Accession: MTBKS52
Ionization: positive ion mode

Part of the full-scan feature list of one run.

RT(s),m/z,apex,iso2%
617,171.994,1.5e1,-
617,1370.752,6.1e0,-
617,165.986,7.1e0,-
618,700.362,1.2e2,-
618,111.979,2.3e1,-
618,100.012,1.4e1,-
618,390.330,8.6e1,-
618,113.021,1.3e1,-
619,121.114,1.3e1,-
620,337.247,1.2e2,-
620,139.993,3.5e1,-
620,540.306,2.7e1,-
621,135.117,4.6e1,-
621,111.981,1.8e1,-
621,111.524,2.7e1,-
621,303.895,1.5e1,-
621,149.130,1.1e1,-
622,112.521,1.7e1,-
622,143.957,1.6e1,-
623,181.127,2.2e1,-
623,166.004,1.2e1,-
623,1034.533,9.1e0,-
623,100.510,3.0e1,-
623,573.220,2.1e1,-
623,151.106,1.8e1,-
624,128.955,6.6e1,-
624,382.265,3.8e1,-
624,213.151,2.3e1,-
624,450.245,8.1e0,-
624,346.302,6.5e1,-
624,110.019,4.2e1,-
624,113.016,1.5e1,-
625,376.311,3.3e1,-
625,522.278,8.6e0,-
625,144.981,8.1e0,-
626,830.238,1.4e1,-
626,733.300,3.4e1,-
626,633.263,1.7e1,-
627,733.320,4.6e1,-
627,165.995,1.0e1,-
627,261.225,1.1e2,-
627,368.636,1.9e1,-
627,158.009,1.1e1,-
627,114.971,9.1e0,-
628,143.964,2.5e1,-
628,114.080,7.1e0,-
629,335.266,1.1e2,-
629,705.856,4.4e1,-
629,573.229,2.5e1,-
629,571.242,4.7e1,-
629,128.959,4.7e1,-
629,367.654,4.5e1,-
629,708.403,1.7e1,-
629,100.014,1.3e1,-
629,732.799,9.1e0,-
630,498.313,5.2e1,-
630,471.077,1.0e1,-
630,521.291,3.5e1,-
630,702.362,2.7e1,-
630,151.100,1.0e1,-
631,367.657,3.3e1,-
631,123.122,8.1e0,-
631,142.996,7.5e0,-
632,477.287,1.1e2,-
633,521.319,4.3e1,-
633,293.222,1.0e1,-
635,130.967,4.9e1,-
635,111.523,2.8e1,-
635,223.994,9.1e0,-
636,213.158,2.0e1,-
636,154.989,1.6e1,-
636,335.265,9.8e1,-
637,115.968,3.0e1,-
637,241.885,1.9e1,-
637,677.374,1.8e1,-
637,100.508,3.8e1,-
637,155.982,6.1e0,-
638,139.997,3.6e1,-
638,541.305,1.2e1,-
638,519.115,6.5e0,-
639,412.217,2.3e1,-
639,355.278,1.3e1,-
639,130.971,4.8e1,-
639,110.022,4.6e1,-
639,336.264,3.3e1,-
640,128.956,5.3e1,-
640,111.521,2.2e1,-
641,143.965,2.8e1,-
641,575.212,1.3e1,-
641,159.977,1.2e1,-
641,572.277,8.1e0,-
643,335.264,9.3e1,-
643,261.232,5.7e1,-
643,186.966,4.5e1,-
643,114.974,1.0e1,-
643,731.295,7.3e1,-
643,354.274,6.6e1,-
644,659.368,2.3e1,-
644,450.225,5.1e0,-
644,142.993,1.5e1,-
645,704.817,6.1e0,-
645,515.321,2.6e1,-
645,111.977,1.3e1,-
645,171.997,1.1e1,-
646,113.968,7.3e1,-
646,256.921,7.1e0,-
647,110.021,4.3e1,-
647,154.994,2.5e1,-
647,1016.561,3.5e1,-
647,100.512,3.2e1,-
647,114.979,1.1e1,-
648,110.018,4.1e1,-
648,241.888,2.6e1,-
648,492.262,1.7e1,-
648,275.195,9.7e0,-
648,166.014,4.0e0,-
648,141.966,8.1e1,-
648,139.992,5.3e1,-
648,184.991,3.4e1,-
648,111.524,3.0e1,-
648,617.263,2.8e1,-
649,186.966,5.6e1,-
649,112.018,9.7e1,-
649,1046.550,2.7e1,-
649,336.252,1.3e1,-
649,100.023,3.7e0,-
650,101.503,6.4e0,-
650,478.284,1.4e1,-
651,241.888,2.6e1,-
651,127.976,6.1e0,-
652,100.508,3.6e1,-
652,154.998,2.1e1,-
652,236.952,8.1e0,-
652,111.519,2.4e1,-
652,495.344,7.1e0,-
653,112.519,2.0e1,-
653,145.955,1.9e1,-
653,113.020,2.1e1,-
654,520.289,5.9e1,-
654,140.998,2.2e1,-
654,317.200,1.0e1,-
654,573.258,1.0e1,-
654,131.972,4.6e0,-
654,571.265,4.1e0,-
655,130.972,5.0e1,-
655,337.277,1.9e1,-
655,111.985,1.6e1,-
655,243.891,1.6e1,-
655,415.219,6.1e0,-
656,186.968,5.0e1,-
656,114.078,7.1e0,-
656,112.515,1.7e1,-
656,126.971,7.1e0,-
657,143.967,3.6e1,-
657,109.023,6.1e0,-
657,147.938,6.1e0,-
658,1017.559,3.1e1,-
658,138.988,8.3e0,-
659,476.263,7.1e0,-
659,111.524,3.3e1,-
659,140.998,2.3e1,-
660,169.985,2.0e1,-
660,702.363,9.1e0,-
660,1461.609,7.1e0,-
661,117.969,1.0e1,-
661,494.330,2.3e1,-
662,100.509,3.5e1,-
662,110.518,8.1e0,-
662,130.973,4.4e1,-
662,258.890,1.5e1,-
662,101.074,1.5e1,-
662,112.521,1.3e1,-
662,274.858,5.1e0,-
663,172.000,8.1e0,-
663,153.979,8.1e0,-
663,101.509,7.1e0,-
664,117.961,1.2e1,-
665,149.037,6.1e0,-
665,125.970,1.3e1,-
666,337.279,8.0e1,-
667,113.968,5.9e1,-
667,113.016,1.8e1,-
667,499.322,1.0e1,-
667,101.074,1.4e1,-
667,348.126,9.1e0,-
667,524.152,6.1e0,-
668,494.336,2.7e1,-
669,111.520,3.5e1,-
669,1016.547,2.3e1,-
669,186.963,4.7e1,-
670,528.245,2.9e1,-
670,144.989,8.9e0,-
670,334.255,1.0e2,-
670,642.263,9.1e0,-
670,114.072,6.1e0,-
671,240.105,3.0e1,-
671,261.230,2.6e1,-
671,141.008,1.8e1,-
671,263.239,1.6e1,-
671,701.384,4.9e1,-
